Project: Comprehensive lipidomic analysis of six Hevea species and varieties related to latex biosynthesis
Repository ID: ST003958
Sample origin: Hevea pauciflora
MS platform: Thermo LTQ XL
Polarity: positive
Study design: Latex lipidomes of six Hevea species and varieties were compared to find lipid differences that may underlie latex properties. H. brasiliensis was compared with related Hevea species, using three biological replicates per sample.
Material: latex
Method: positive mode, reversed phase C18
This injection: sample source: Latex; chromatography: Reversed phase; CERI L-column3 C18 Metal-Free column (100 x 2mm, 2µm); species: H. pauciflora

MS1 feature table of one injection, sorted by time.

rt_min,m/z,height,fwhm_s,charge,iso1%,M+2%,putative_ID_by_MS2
25.37,963.3,9.8e4,14,-,-,-,
25.37,965.0,9.7e4,17,-,-,-,
25.37,963.2,8.4e4,14,-,-,-,
25.37,963.2,8.1e4,14,-,-,-,
25.37,1021.8,6.7e4,17,-,-,-,
25.37,963.3,6.4e4,17,-,-,-,
25.37,963.2,6.3e4,14,-,-,-,
25.43,964.7,2.3e7,11,-,-,-,
25.43,980.8,1.1e7,14,1,89,-,
25.43,1066.8,1.8e5,25,-,-,-,
25.43,1043.7,1.1e5,21,-,-,-,
25.43,666.6,1.1e5,15,-,-,-,
25.43,1024.8,9.6e4,29,-,-,-,
25.43,1146.6,4.5e4,18,-,-,-,
25.43,1052.8,4.5e4,29,-,-,-,
25.43,1045.7,3.7e4,21,-,-,-,
25.49,963.7,1.8e7,11,1,1,-,
25.49,291.2,4.8e5,25,-,-,-,
25.49,720.6,1.2e5,11,-,-,-,
25.49,694.6,4.5e4,15,-,-,-,
25.55,964.7,5.7e6,15,-,-,-,
25.55,1008.8,3.7e6,22,1,43,-,
25.55,977.7,7.9e5,18,1,66,20,
25.55,1022.8,2.0e5,15,1,67,-,
25.55,921.7,1.1e5,15,1,55,-,
25.55,999.7,9.1e4,15,1,68,-,
25.55,883.7,6.8e4,25,-,-,-,
25.55,1015.7,5.6e4,15,-,-,-,
25.55,928.8,3.5e4,15,-,-,-,
25.61,909.7,1.9e5,19,1,68,21,
25.61,926.7,5.4e4,15,1,52,-,
25.61,905.7,5.2e4,15,1,55,-,
25.61,931.7,3.0e4,19,-,-,-,
25.61,947.7,1.7e4,15,-,-,-,
25.73,952.8,3.3e5,19,1,67,-,
25.73,957.7,1.8e5,19,1,78,24,
25.73,627.5,3.3e4,16,1,30,-,
25.80,935.7,1.1e6,19,1,64,23,
25.80,973.7,1.3e5,16,1,62,-,
25.80,734.6,3.2e4,16,1,39,-,
25.80,403.3,1.3e4,20,-,-,-,
25.86,708.6,2.2e4,24,-,-,-,
25.93,855.7,1.2e4,16,-,-,-,
26.00,1005.8,6.0e4,20,1,72,-,
26.00,923.8,1.3e4,35,-,-,-,
26.00,884.3,9.1e3,20,-,-,-,
26.00,371.1,8.8e3,32,-,-,-,
26.07,991.8,3.9e5,20,1,66,24,
26.07,1036.8,2.4e5,20,1,74,27,
26.07,949.7,1.2e5,16,-,-,-,
26.07,1013.7,6.5e4,20,1,72,-,
26.07,881.7,5.7e4,24,1,63,-,
26.07,1029.7,5.3e4,20,1,77,-,
26.07,680.6,4.1e4,20,1,46,-,
26.07,894.8,3.1e4,16,-,-,-,
26.07,898.7,1.8e4,16,-,-,-,
26.07,663.6,1.7e4,16,1,54,-,
26.07,1279.4,1.4e4,16,-,-,-,
26.07,349.2,8.5e3,20,-,-,-,
26.13,966.8,2.7e5,12,-,-,-,
26.13,497.2,8.6e3,32,-,-,-,
26.20,950.8,1.5e6,12,1,23,-,
26.20,995.8,9.4e5,18,1,37,9,
26.20,951.8,5.5e5,12,-,-,-,
26.20,971.7,3.8e5,18,1,63,23,
26.20,937.7,2.6e5,15,-,-,-,
26.20,907.7,2.4e5,15,1,67,-,
26.20,924.8,1.0e5,15,1,61,-,
26.20,892.8,1.0e4,16,-,-,-,
26.26,938.7,1.3e6,11,1,64,17,
26.26,967.8,5.6e5,14,1,38,12,
26.26,987.7,2.7e5,18,1,64,28,
26.26,641.5,5.2e4,18,-,-,-,
26.26,355.1,1.2e4,239,-,-,-,
26.26,519.2,7.7e3,58,-,-,-,
26.32,982.8,1.6e6,22,1,68,25,
26.32,683.6,1.4e6,18,1,49,9,
26.32,950.8,1.4e6,14,1,24,-,
26.32,694.6,1.3e6,14,1,47,13,C46H80NO3+
26.32,954.8,1.3e6,18,1,55,-,
26.32,722.6,8.9e5,18,1,50,15,
26.32,911.7,7.5e5,14,1,62,20,
26.32,700.6,7.0e5,18,1,48,8,
26.32,413.3,5.4e5,18,1,29,4,
26.32,677.6,4.9e5,18,1,41,12,
26.32,728.7,4.6e5,22,1,51,9,
26.32,960.7,3.3e5,18,1,31,7,
26.32,417.3,2.8e5,18,1,34,-,
26.32,705.6,2.1e5,18,1,36,-,
26.32,928.8,2.1e5,14,1,61,15,
26.32,291.2,1.8e5,18,1,24,-,
26.32,457.4,1.5e5,18,1,31,-,
26.32,699.6,1.3e5,18,1,62,12,
26.32,485.4,1.2e5,18,1,33,-,
26.32,471.4,9.3e4,18,1,44,-,
26.32,203.1,8.6e4,18,-,-,-,
26.32,933.7,8.3e4,18,1,79,-,
26.32,715.5,8.1e4,18,1,54,-,
26.32,431.3,7.4e4,18,-,-,-,
26.32,265.3,7.0e4,14,-,-,-,
26.32,655.5,6.9e4,18,1,56,-,
26.32,721.6,5.3e4,22,1,38,-,
26.32,595.5,5.0e4,14,-,-,-,
26.32,708.6,4.2e4,34,-,-,-,
26.32,553.5,4.1e4,11,-,-,-,
26.32,621.5,2.8e4,26,-,-,-,
26.32,1129.9,2.8e4,22,-,-,-,
26.32,714.6,2.7e4,18,-,-,-,
26.32,750.6,2.7e4,14,-,-,-,
26.32,539.4,2.6e4,14,-,-,-,
26.32,205.1,2.5e4,22,-,-,-,
26.32,247.2,2.5e4,18,-,-,-,
26.32,219.1,2.4e4,14,-,-,-,
26.32,1017.7,1.9e4,14,-,-,-,
26.32,1044.7,1.8e4,22,-,-,-,
26.32,1146.6,1.4e4,26,-,-,-,
26.37,975.7,3.4e5,18,1,64,25,
26.37,629.5,9.7e4,14,1,47,-,
26.37,443.4,1.0e4,22,-,-,-,
26.37,429.1,9.9e3,106,-,-,-,
26.50,870.8,2.7e4,20,-,-,-,
26.50,599.5,2.0e4,16,-,-,-,
26.50,895.7,1.7e4,12,-,-,-,
26.50,663.4,1.3e4,62,-,-,-,
26.57,896.8,1.3e5,16,1,58,21,
26.57,925.8,4.2e4,16,-,-,-,
26.57,922.7,2.1e4,16,-,-,-,
26.63,708.6,3.0e5,16,1,51,12,
26.63,736.7,2.9e5,16,1,58,14,
26.63,431.4,2.2e5,16,1,26,-,
26.63,691.6,1.4e5,16,1,49,-,
26.63,883.7,1.4e5,20,1,66,-,
26.63,925.7,5.0e4,16,-,-,-,
26.63,713.6,3.3e4,12,1,35,-,
26.63,905.7,2.0e4,20,-,-,-,
26.63,555.5,1.5e4,20,-,-,-,
26.63,1022.9,1.5e4,16,-,-,-,
26.63,567.5,1.4e4,20,-,-,-,
26.70,909.8,5.3e5,12,1,66,-,C58H101O7+
26.70,954.8,3.6e5,24,-,-,-,
26.70,926.8,2.0e5,20,1,45,-,
26.70,927.8,1.3e5,12,-,-,-,
26.70,931.7,9.3e4,16,1,62,-,
26.70,947.7,5.2e4,16,-,-,-,
26.70,940.7,1.9e4,24,-,-,-,
26.70,921.7,1.6e4,20,-,-,-,
26.84,939.8,3.5e5,16,1,67,-,
26.84,984.8,2.2e5,16,-,-,-,
26.84,1426.4,2.8e4,16,-,-,-,
26.84,894.8,2.3e4,24,-,-,-,
26.91,956.8,9.4e5,12,-,-,-,
26.91,1416.4,2.4e4,16,1,63,-,
26.91,1003.7,1.8e4,20,1,61,-,
26.91,846.8,1.7e4,20,-,-,-,
26.91,935.7,1.5e4,12,-,-,-,
26.97,957.8,9.4e5,16,1,34,7,
26.97,961.7,4.5e5,16,1,70,-,
26.97,977.7,3.8e5,16,1,70,29,
26.97,965.8,2.2e5,16,1,83,27,
26.97,970.8,1.3e5,16,1,62,20,
26.97,631.5,1.3e5,16,1,36,-,
26.97,1010.8,1.2e5,20,1,70,21,
26.97,655.5,6.7e4,16,1,39,-,
26.97,1042.9,4.8e4,11,-,-,-,
26.97,292.2,3.4e4,16,-,-,-,
26.97,936.8,2.4e4,16,-,-,-,
26.97,601.5,2.4e4,32,-,-,-,
26.97,1015.8,1.7e4,20,-,-,-,
26.97,1028.8,1.3e4,16,-,-,-,
26.97,575.5,1.2e4,48,-,-,-,
26.97,782.7,1.2e4,32,-,-,-,
26.97,820.7,1.1e4,48,-,-,-,
26.97,1094.7,1.0e4,28,-,-,-,
27.03,939.8,2.8e6,12,1,69,-,
27.03,985.8,1.1e6,24,1,47,9,
27.03,722.6,5.4e5,20,1,50,15,C48H84NO3+
27.03,750.7,3.9e5,16,1,49,13,
27.03,898.8,1.8e5,20,1,63,-,
27.03,705.6,1.8e5,16,1,51,15,
27.03,923.8,1.4e5,16,1,70,-,
27.03,872.8,9.1e4,20,1,73,-,
27.03,445.4,8.0e4,16,1,36,-,
27.03,727.6,4.0e4,16,-,-,-,
27.03,513.4,4.0e4,16,-,-,-,
27.03,499.4,3.7e4,24,-,-,-,
27.03,293.3,2.7e4,16,-,-,-,
27.03,623.5,1.3e4,16,-,-,-,
27.10,969.8,5.7e4,16,-,-,-,
27.10,485.4,5.0e4,24,-,-,-,
27.10,729.7,3.7e4,80,-,-,-,
27.10,1022.9,1.7e4,28,-,-,-,
27.10,395.4,1.2e4,24,-,-,-,
27.10,247.2,9.3e3,20,-,-,-,
27.16,911.8,6.9e5,12,1,62,24,
27.16,885.8,2.0e5,16,1,67,18,
27.16,953.8,6.7e4,16,-,-,-,
27.16,903.8,4.5e4,12,-,-,-,
27.16,1500.4,2.9e4,16,1,69,-,
27.16,1489.4,2.7e4,20,1,137,-,
27.16,1488.4,1.7e4,16,-,-,-,
27.23,928.8,2.7e5,20,1,61,-,
27.23,933.7,7.4e4,16,1,80,-,
27.23,949.7,6.8e4,16,1,65,-,
27.23,603.5,3.1e4,32,-,-,-,
27.23,959.8,2.7e4,12,-,-,-,
27.23,998.8,2.6e4,40,1,87,-,
27.23,1287.0,1.8e4,16,-,-,-,
27.23,685.6,1.5e4,16,-,-,-,
27.30,764.7,3.9e4,12,1,45,-,
27.30,459.4,3.1e4,20,-,-,-,
27.30,796.7,2.3e4,24,1,66,-,
27.30,866.7,1.2e4,16,-,-,-,
27.37,822.8,2.0e4,24,1,57,-,
27.43,874.8,1.1e5,20,1,56,23,
27.43,848.8,4.0e4,20,1,61,-,
27.43,1563.5,2.5e4,12,-,-,-,
27.43,1565.5,2.4e4,16,-,-,-,
27.43,1573.4,2.1e4,12,1,110,-,
27.43,904.8,1.4e4,32,-,-,-,
27.43,745.3,7.9e3,36,-,-,-,
27.50,967.8,3.4e5,16,1,66,25,
27.50,900.8,2.5e5,20,1,63,-,
27.50,1012.9,2.0e5,16,1,69,22,
27.50,397.4,1.1e5,16,1,33,-,
27.50,929.8,9.5e4,24,-,-,-,
27.50,989.8,3.4e4,16,1,68,19,
27.50,1005.8,2.6e4,16,-,-,-,
27.50,601.5,2.4e4,20,1,28,-,
27.50,905.8,2.1e4,16,1,62,-,
27.50,1441.4,1.4e4,24,1,60,-,
27.50,697.2,1.3e4,118,-,-,-,
27.50,921.7,1.2e4,16,-,-,-,
27.57,925.8,2.1e5,12,1,63,21,
27.57,970.8,1.3e5,24,1,69,27,
27.57,942.8,9.8e4,16,1,64,-,
27.57,810.8,2.9e4,24,1,48,-,
27.57,836.8,1.2e4,28,1,84,-,
27.57,537.5,9.5e3,32,-,-,-,
27.63,913.8,8.1e5,20,1,59,20,
27.63,958.8,4.2e5,20,1,66,23,
27.63,930.8,2.9e5,20,1,59,21,
27.63,935.8,7.4e4,16,1,68,-,
27.63,951.7,6.0e4,28,1,7,-,
27.63,952.7,4.1e4,16,-,-,-,
27.63,605.5,2.1e4,20,1,44,-,
27.63,888.8,1.5e4,12,-,-,-,
27.63,685.6,1.5e4,56,-,-,-,
27.70,963.7,4.0e5,12,1,65,22,
27.70,683.6,1.7e5,48,-,-,-,
27.70,1008.8,1.5e5,16,1,67,23,
27.70,980.8,1.3e5,16,1,62,24,
27.70,647.5,7.1e4,16,1,51,-,
27.70,1001.7,2.0e4,60,-,-,-,
27.70,663.5,1.9e4,161,1,57,-,
27.70,699.6,1.7e4,16,-,-,-,
27.70,1512.5,1.5e4,16,1,129,-,
27.70,950.8,8.6e3,36,-,-,-,
27.70,862.8,8.3e3,24,-,-,-,
27.77,894.8,4.2e4,20,1,78,-,
27.77,922.8,2.3e4,24,-,-,-,
27.83,876.8,8.7e4,20,1,70,-,TG 52:2; C55H102O6 [M+NH4]+
27.83,850.8,4.5e4,20,1,74,-,
27.83,824.8,4.1e4,20,1,68,21,
27.83,1587.5,3.0e4,12,1,96,-,
27.83,577.5,1.7e4,16,-,-,-,
27.83,551.5,1.5e4,28,1,54,-,
27.90,902.8,1.7e5,16,1,66,-,TG 54:3; C57H104O6 [M+NH4]+
27.90,995.8,2.5e4,20,1,78,-,
27.90,1160.0,2.3e4,12,-,-,-,
27.90,1159.0,1.9e4,12,-,-,-,
27.90,1040.9,1.7e4,16,-,-,-,
27.90,604.5,1.2e4,36,-,-,-,
27.90,431.3,1.1e4,52,-,-,-,
27.97,807.2,2.4e4,272,-,-,-,
27.97,838.8,2.1e4,28,1,50,-,
27.97,1258.6,1.4e4,194,-,-,-,
27.97,866.8,1.0e4,52,-,-,-,
28.04,941.8,5.2e4,20,1,69,-,
28.04,986.9,3.6e4,24,1,53,-,
28.04,916.8,3.5e4,20,1,40,18,
28.04,1161.0,2.8e4,20,-,-,-,
28.04,359.0,9.0e3,73,-,-,-,
28.04,928.2,8.6e3,210,1,41,-,
28.10,1004.3,1.7e4,152,-,-,-,
28.17,852.8,4.3e4,20,1,50,15,
28.17,1080.3,1.4e4,141,-,-,-,
28.24,904.8,8.1e4,16,1,68,-,TG 54:2; C57H106O6 [M+NH4]+
28.24,878.8,6.3e4,16,1,64,-,TG 52:1; C55H104O6 [M+NH4]+
28.24,932.9,4.3e4,24,1,59,-,
28.24,884.3,1.6e4,265,-,-,-,
28.24,1493.2,8.8e3,20,-,-,-,
28.31,791.2,3.9e4,270,-,-,-,
28.37,203.1,9.1e3,85,-,-,-,
28.37,1255.1,9.0e3,16,-,-,-,
28.37,1005.3,8.8e3,166,-,-,-,
28.44,1257.1,1.7e4,20,-,-,-,
28.51,1229.1,6.4e4,20,1,82,-,
28.57,906.8,4.1e4,16,1,67,-,TG 54:1; C57H108O6 [M+NH4]+
28.57,715.2,2.6e4,101,1,49,-,
28.57,950.8,2.5e4,20,1,70,28,
28.57,880.8,2.2e4,24,1,81,-,
28.57,934.9,2.1e4,24,1,78,-,
28.57,371.1,1.3e4,242,-,-,-,
28.57,978.9,1.2e4,44,-,-,-,
28.57,414.3,1.1e4,81,-,-,-,
28.64,808.2,1.4e4,258,-,-,-,
28.64,745.3,1.2e4,105,-,-,-,
28.71,697.2,1.6e4,190,-,-,-,
28.71,341.1,7.8e3,129,-,-,-,
28.77,1295.1,4.8e4,16,1,95,-,
28.77,1360.4,9.5e3,41,-,-,-,
28.77,1095.3,8.6e3,85,-,-,-,
28.77,1260.4,8.2e3,28,1,104,-,
28.84,1297.2,8.7e4,12,1,85,-,
28.84,1325.2,2.0e4,16,-,-,-,
28.84,762.3,1.0e4,152,-,-,-,
28.84,1235.4,8.6e3,16,-,-,-,
28.91,1434.9,1.2e4,12,1,73,-,
28.91,909.9,9.0e3,48,-,-,-,
28.98,1372.4,2.3e4,12,1,53,-,
28.98,1079.3,1.5e4,210,-,-,-,
28.98,1471.4,1.5e4,16,-,-,-,
28.98,1273.4,1.3e4,16,-,-,-,
28.98,1259.6,1.2e4,214,-,-,-,
28.98,687.2,8.0e3,150,-,-,-,
29.04,1409.4,2.4e4,12,-,-,-,
29.04,1408.9,1.9e4,12,1,94,-,
29.04,1010.5,1.9e4,256,-,-,-,
29.04,1508.9,1.7e4,12,-,-,-,
29.04,1470.9,1.7e4,16,1,82,-,
29.04,1310.4,1.6e4,16,-,-,-,
29.04,1508.4,1.4e4,33,-,-,-,
29.04,1310.9,1.3e4,12,-,-,-,
29.04,1346.4,1.3e4,20,-,-,-,
29.04,936.9,1.1e4,16,1,66,-,
29.04,922.9,9.2e3,20,-,-,-,
29.11,883.3,2.7e4,202,-,-,-,
29.11,792.2,2.1e4,270,-,-,-,
29.11,1545.9,2.1e4,12,1,56,-,
29.11,1446.9,1.9e4,16,1,59,-,
29.11,1447.4,1.8e4,16,-,-,-,
29.11,1384.4,1.6e4,25,-,-,-,
29.11,1544.9,1.3e4,12,-,-,-,
29.11,1546.4,1.3e4,36,-,-,-,
29.11,595.2,1.2e4,254,-,-,-,
29.11,1346.9,1.1e4,16,-,-,-,
29.18,1365.2,6.8e4,16,1,75,-,
29.18,963.7,6.2e4,93,-,-,-,
29.18,1520.9,2.8e4,16,-,-,-,
29.18,1582.0,2.4e4,12,1,110,-,
29.18,1582.5,1.9e4,12,1,76,-,
29.18,1421.4,1.9e4,16,-,-,-,
29.18,1420.9,1.6e4,16,1,116,-,
29.18,1482.4,1.5e4,16,1,139,-,
29.18,1006.9,1.5e4,16,1,91,-,
29.18,1383.9,1.4e4,16,1,101,-,
29.18,497.2,1.4e4,256,-,-,-,
29.18,1393.2,1.2e4,16,-,-,-,
29.18,1481.9,1.0e4,16,-,-,-,
29.18,1383.4,8.8e3,16,-,-,-,
29.18,1285.9,8.5e3,24,-,-,-,
29.18,249.1,8.2e3,41,-,-,-,
29.18,981.8,7.9e3,45,-,-,-,
29.25,1556.9,2.7e4,12,1,88,-,
29.25,1521.4,2.3e4,16,-,-,-,
29.25,1458.4,2.1e4,20,1,82,-,
29.25,1457.9,1.9e4,16,1,103,-,
29.25,1004.3,1.9e4,28,-,-,-,
29.25,1519.4,1.8e4,16,-,-,-,
29.25,685.6,9.9e3,52,-,-,-,
29.25,1129.9,9.5e3,195,-,-,-,
29.32,1594.5,2.7e4,12,1,69,-,
29.32,1595.0,2.6e4,12,1,68,-,
29.32,1496.4,2.1e4,12,-,-,-,
29.32,1496.9,1.8e4,12,1,41,-,
29.32,1556.4,1.5e4,16,1,141,-,
29.32,1593.5,1.3e4,16,-,-,-,
29.32,762.3,1.3e4,85,-,-,-,
29.32,698.2,8.5e3,258,-,-,-,
29.32,331.2,8.1e3,261,-,-,-,
29.38,1531.9,1.9e4,16,1,114,-,
29.38,1532.4,1.8e4,16,1,118,-,
29.38,1535.0,1.0e4,28,-,-,-,
29.45,1431.3,2.4e4,16,1,97,-,
29.45,1569.4,2.2e4,16,1,87,-,
29.45,1569.9,1.8e4,16,-,-,-,
29.45,927.2,1.4e4,149,-,-,-,
29.45,1034.9,9.3e3,28,-,-,-,
29.45,1572.0,7.8e3,16,-,-,-,
29.52,1003.3,2.8e4,264,-,-,-,
29.52,1507.5,8.2e3,24,-,-,-,
29.79,1499.3,1.3e4,24,1,121,-,
29.85,1004.3,2.1e4,77,-,-,-,
29.92,1247.1,8.9e3,28,1,57,-,
29.98,1011.5,1.2e4,290,-,-,-,
29.98,1249.2,1.1e4,24,1,61,-,
29.98,927.2,1.0e4,57,-,-,-,
29.98,223.1,8.3e3,221,-,-,-,
30.53,1009.8,8.8e3,25,-,-,-,
30.60,762.3,8.5e3,43,-,-,-,
30.92,705.6,8.8e3,41,1,45,-,
31.03,963.7,6.2e4,8,1,74,24,
31.03,1008.8,3.5e4,15,-,-,-,
31.03,663.5,2.9e4,11,-,-,-,
31.03,985.7,2.2e4,18,1,82,-,
31.03,980.8,1.8e4,26,-,-,-,
31.03,519.2,1.1e4,37,1,32,-,
31.03,1259.6,8.1e3,37,-,-,-,
31.16,1001.7,3.4e4,18,1,59,-,
31.30,468.8,3.4e4,8,-,-,-,
31.30,513.8,1.5e4,8,-,-,-,
31.30,404.8,1.1e4,8,-,-,-,
31.47,468.8,2.3e4,5,-,-,-,
31.47,513.9,1.0e4,5,-,-,-,
